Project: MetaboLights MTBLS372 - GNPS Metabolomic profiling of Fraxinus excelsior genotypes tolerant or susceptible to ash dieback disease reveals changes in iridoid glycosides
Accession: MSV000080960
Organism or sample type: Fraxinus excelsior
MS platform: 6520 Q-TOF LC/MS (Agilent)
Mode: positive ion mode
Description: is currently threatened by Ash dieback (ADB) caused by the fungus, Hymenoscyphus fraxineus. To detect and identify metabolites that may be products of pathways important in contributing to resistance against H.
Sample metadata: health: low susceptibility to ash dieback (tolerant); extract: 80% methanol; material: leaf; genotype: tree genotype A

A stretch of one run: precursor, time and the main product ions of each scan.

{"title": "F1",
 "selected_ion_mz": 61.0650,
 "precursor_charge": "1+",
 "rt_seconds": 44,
 "peak_list": [[56.5803,74],[53.3443,77],[44.0536,72],[44.0128,142],[43.0532,256],[43.0199,316],[42.0113,149],[41.0379,147],[40.4954,999]]}

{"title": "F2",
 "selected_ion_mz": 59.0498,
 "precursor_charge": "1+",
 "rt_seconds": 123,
 "peak_list": [[59.0501,999],[57.0121,9],[45.0266,28],[44.0235,69],[43.0547,86],[43.0156,22],[42.0346,68],[41.4227,35],[41.3641,17],[41.0411,156],[40.5558,11],[40.5375,16],[40.4956,177]]}

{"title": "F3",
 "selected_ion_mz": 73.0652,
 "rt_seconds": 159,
 "peak_list": [[73.0661,334],[61.5223,53],[59.1086,28],[56.9595,23],[56.4908,37],[56.0572,120],[55.1218,25],[55.1082,35],[55.0542,999],[53.5193,117],[53.3964,27],[53.0823,32],[53.0195,859],[48.0591,45],[45.0332,127],[43.0560,172],[43.0315,34],[42.0350,486],[41.9916,93]]}

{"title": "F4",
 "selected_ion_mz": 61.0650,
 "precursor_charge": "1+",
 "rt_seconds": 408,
 "peak_list": [[50.9679,88],[47.0108,177],[44.0498,122],[44.0133,169],[43.2337,59],[43.1128,46],[43.0544,999],[43.0192,322],[40.5511,55],[40.4940,855],[40.4597,61]]}

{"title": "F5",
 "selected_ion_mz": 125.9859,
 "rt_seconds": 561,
 "peak_list": [[116.9290,41],[110.0661,37],[108.9615,99],[101.0690,32],[100.9536,76],[98.1126,38],[98.0761,113],[97.9646,20],[97.0271,38],[87.0788,98],[85.0399,58],[84.9581,999],[83.0816,68],[80.0465,112],[78.0252,285],[72.9366,56],[71.0434,28],[70.0196,21],[69.9856,83],[67.9744,129],[59.0423,45],[58.9669,81],[57.9290,23],[56.9394,25],[47.0472,84],[42.0371,47],[40.9697,185]]}

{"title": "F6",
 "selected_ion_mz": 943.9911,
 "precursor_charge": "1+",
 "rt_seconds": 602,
 "peak_list": [[943.9963,999],[888.8848,59],[785.5086,47],[770.5892,78],[719.6564,84],[522.7294,66],[494.0235,72],[481.9286,59],[453.1899,52],[452.4013,78],[441.0981,51],[411.7950,75],[399.1049,55],[358.2502,52],[332.0904,73],[317.0966,150],[306.8191,65],[202.1276,45],[198.9183,47],[178.1378,51],[173.2206,78],[139.8321,66],[139.0573,260],[137.1237,55],[137.0608,291],[136.1501,60],[136.0615,605],[97.8937,55]]}

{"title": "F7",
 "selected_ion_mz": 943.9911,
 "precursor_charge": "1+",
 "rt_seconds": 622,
 "peak_list": [[943.9874,999],[841.5503,83],[835.6094,50],[832.2390,73],[826.7701,61],[788.5010,46],[763.9730,78],[687.8530,48],[687.7332,68],[678.6331,117],[665.1085,75],[581.0538,80],[482.4929,51],[462.9956,95],[460.9470,314],[445.6903,104],[429.1366,71],[427.9032,68],[402.1546,72],[396.3227,46],[292.1454,92],[241.2659,120],[233.2045,163],[207.1476,47],[191.1836,68],[138.0692,82],[137.0600,482],[136.0615,693]]}

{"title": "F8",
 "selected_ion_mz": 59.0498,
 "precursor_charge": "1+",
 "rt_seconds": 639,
 "peak_list": [[59.0492,999],[50.9411,13],[43.0244,19],[42.0322,21],[41.0641,16],[41.0384,69],[40.5355,13],[40.4933,259]]}

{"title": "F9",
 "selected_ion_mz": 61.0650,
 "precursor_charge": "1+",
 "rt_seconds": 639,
 "peak_list": [[58.8572,54],[49.5027,130],[44.6911,54],[43.7642,65],[43.3822,65],[43.0565,191],[41.4873,234],[41.1087,60],[41.0380,999],[40.6099,75],[40.4950,779]]}

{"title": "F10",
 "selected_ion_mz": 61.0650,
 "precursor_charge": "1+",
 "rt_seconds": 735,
 "peak_list": [[47.0086,44],[43.3635,46],[43.1133,30],[43.0544,999],[41.0806,68],[41.0396,292],[40.4957,312],[40.1114,54]]}

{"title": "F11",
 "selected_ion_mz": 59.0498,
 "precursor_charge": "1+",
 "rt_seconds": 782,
 "peak_list": [[59.0496,999],[44.0116,17],[42.9121,5],[42.1426,19],[42.0483,16],[42.0344,23],[41.0397,39],[40.4939,106]]}

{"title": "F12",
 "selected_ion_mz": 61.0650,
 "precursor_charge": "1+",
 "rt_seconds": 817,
 "peak_list": [[61.0617,118],[58.9231,117],[55.9709,78],[44.0115,302],[43.5108,56],[43.4919,228],[43.0577,999],[41.1680,167],[41.0376,176],[40.9942,133]]}

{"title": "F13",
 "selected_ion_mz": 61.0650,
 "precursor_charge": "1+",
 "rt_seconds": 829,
 "peak_list": [[50.5440,35],[43.6867,31],[43.2354,47],[43.0555,999],[42.0189,33],[41.0353,246],[40.6435,30],[40.5272,36],[40.4942,245]]}

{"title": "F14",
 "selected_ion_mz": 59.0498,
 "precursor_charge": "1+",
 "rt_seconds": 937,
 "peak_list": [[59.0499,999],[57.0468,9],[57.0309,16],[49.9817,14],[43.0733,15],[43.0528,49],[43.0236,8],[42.0339,41],[41.0388,125],[40.9943,41],[40.4954,41]]}

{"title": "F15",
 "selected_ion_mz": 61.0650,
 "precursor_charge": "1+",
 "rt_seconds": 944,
 "peak_list": [[49.0014,189],[44.0138,47],[43.0880,48],[43.0543,531],[42.1603,42],[42.0687,49],[42.0349,215],[42.0121,114],[41.0684,90],[41.0382,536],[41.0169,69],[40.9928,495],[40.4948,999]]}

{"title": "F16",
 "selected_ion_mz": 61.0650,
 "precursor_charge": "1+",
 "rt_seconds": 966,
 "peak_list": [[54.0954,53],[47.0157,350],[44.2486,57],[43.0546,999],[43.0208,62],[41.0377,383],[40.7157,58]]}

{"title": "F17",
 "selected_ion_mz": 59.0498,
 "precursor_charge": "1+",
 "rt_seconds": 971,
 "peak_list": [[59.0495,999],[44.0189,49],[43.0558,20],[43.0174,41],[42.0495,5],[41.0676,10],[41.0384,106],[40.5517,10],[40.5368,12],[40.4937,188]]}

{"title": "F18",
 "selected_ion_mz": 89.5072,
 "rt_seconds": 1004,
 "peak_list": [[81.9393,54],[80.0341,28],[70.0362,39],[69.9914,166],[68.9940,251],[68.9517,31],[62.9833,44],[61.0088,125],[60.9772,21],[59.0469,50],[56.9637,54],[50.9895,33],[49.9895,30],[49.0630,28],[49.0021,999],[45.0202,42],[43.0553,95],[43.0159,27],[41.0280,21]]}

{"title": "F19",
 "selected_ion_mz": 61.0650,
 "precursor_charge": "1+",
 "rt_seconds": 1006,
 "peak_list": [[44.0578,65],[44.0118,601],[43.1042,39],[43.0561,619],[42.0331,157],[41.2599,57],[41.0457,107],[41.0105,228],[40.9949,180],[40.5300,111],[40.4945,999]]}

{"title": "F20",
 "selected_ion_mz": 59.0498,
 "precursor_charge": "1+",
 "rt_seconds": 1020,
 "peak_list": [[59.0505,999],[43.0559,88],[43.0195,28],[42.0358,13],[41.0417,22],[40.4956,101]]}

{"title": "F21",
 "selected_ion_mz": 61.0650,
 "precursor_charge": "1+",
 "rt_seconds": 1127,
 "peak_list": [[53.5767,77],[44.0129,404],[43.0853,85],[43.0530,487],[43.0199,469],[41.0412,497],[40.5701,69],[40.4935,999]]}

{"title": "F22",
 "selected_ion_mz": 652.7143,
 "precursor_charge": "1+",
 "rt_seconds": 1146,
 "peak_list": [[356.0777,34],[355.0696,178],[340.1090,117],[339.2659,29],[339.1043,999],[337.0932,38],[336.0945,68],[259.0645,43],[145.0478,21],[137.0573,22],[127.0378,30],[85.0282,94]]}

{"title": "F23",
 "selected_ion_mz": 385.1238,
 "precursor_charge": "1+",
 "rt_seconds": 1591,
 "peak_list": [[385.1198,999],[354.3891,11],[354.1679,13],[354.1021,47],[353.3139,11],[353.0995,280],[319.7101,11],[315.0745,28],[312.0820,66],[311.0905,95],[300.1132,48],[293.0633,17],[266.0587,13],[265.0655,102],[265.0156,25],[240.1948,11],[233.0383,22],[205.0928,12],[205.0421,56],[201.0424,13],[144.0450,30],[143.0417,27],[136.9345,15],[114.0766,10],[89.0595,23],[80.9244,13]]}

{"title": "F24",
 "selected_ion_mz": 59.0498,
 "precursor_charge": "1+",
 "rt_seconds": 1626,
 "peak_list": [[59.0486,999],[43.0154,62],[41.0669,10],[41.0378,129],[40.4968,26]]}

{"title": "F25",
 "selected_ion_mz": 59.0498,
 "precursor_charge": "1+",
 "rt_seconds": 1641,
 "peak_list": [[59.0497,999],[56.0722,6],[44.0198,6],[43.0170,55],[42.0384,46],[41.4908,20],[41.0395,94],[40.5476,10],[40.4967,108]]}

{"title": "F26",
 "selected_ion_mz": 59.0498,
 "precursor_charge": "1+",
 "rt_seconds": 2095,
 "peak_list": [[59.0494,999],[47.4694,12],[44.0687,13],[44.0205,40],[43.3061,16],[43.0781,16],[43.0367,112],[43.0186,280],[41.0387,126]]}

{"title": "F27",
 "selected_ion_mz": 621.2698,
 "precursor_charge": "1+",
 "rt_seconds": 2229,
 "peak_list": [[621.2698,999],[596.2939,6],[595.0826,7],[594.2576,16],[593.2786,46],[589.2530,23],[563.2469,13],[562.2549,78],[561.6685,8],[561.5934,6],[561.2469,230],[559.2336,11],[545.2044,19],[533.2507,48],[521.2578,8],[519.1984,7],[505.3247,10],[490.2496,23],[487.1887,8],[475.1873,6],[474.3020,14],[473.2013,9],[459.2057,6],[447.1999,14],[446.2065,9],[443.3373,7],[432.3452,9],[271.2040,8]]}
